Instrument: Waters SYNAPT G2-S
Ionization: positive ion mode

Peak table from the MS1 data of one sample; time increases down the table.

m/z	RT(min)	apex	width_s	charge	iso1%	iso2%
182.043	1.93	2.7e3	29	-	-	-
230.078	1.93	2.6e3	25	-	-	-
371.091	1.93	2.6e3	29	-	-	-
285.092	1.93	2.5e3	21	-	-	-
453.095	1.93	2.5e3	24	-	-	-
210.073	1.93	2.4e3	41	-	-	-
408.124	1.93	2.2e3	29	-	-	-
412.121	1.93	2.0e3	24	-	-	-
162.090	1.93	1.9e3	21	-	-	-
410.140	1.93	1.6e3	25	-	-	-
216.100	1.99	2.6e3	25	-	-	-
341.118	1.99	2.6e3	38	-	-	-
246.074	1.99	2.6e3	36	-	-	-
439.116	1.99	2.6e3	58	-	-	-
177.065	1.99	2.4e3	21	-	-	-
208.132	1.99	2.4e3	17	-	-	-
293.110	1.99	2.2e3	37	-	-	-
244.096	1.99	2.2e3	45	-	-	-
396.125	1.99	2.1e3	38	-	-	-
373.107	1.99	1.8e3	25	-	-	-
265.066	1.99	1.8e3	34	-	-	-
226.069	1.99	1.8e3	24	-	-	-
438.133	1.99	1.8e3	34	-	-	-
268.115	1.99	1.6e3	29	-	-	-
238.142	1.99	1.6e3	42	-	-	-
289.123	1.99	1.5e3	24	-	-	-
182.116	2.05	2.4e3	29	-	-	-
288.122	2.05	2.3e3	38	-	-	-
294.133	2.05	1.9e3	63	-	-	-
351.102	2.05	1.8e3	75	-	-	-
357.113	2.13	2.7e3	42	-	-	-
249.121	2.13	2.7e3	37	-	-	-
278.099	2.13	2.7e3	53	-	-	-
249.109	2.13	2.6e3	25	-	-	-
260.089	2.13	2.3e3	53	-	-	-
215.087	2.13	2.2e3	34	-	-	-
133.100	2.13	2.1e3	83	-	-	-
128.061	2.13	2.0e3	51	-	-	-
175.110	2.13	1.9e3	66	-	-	-
282.130	2.13	1.7e3	38	-	-	-
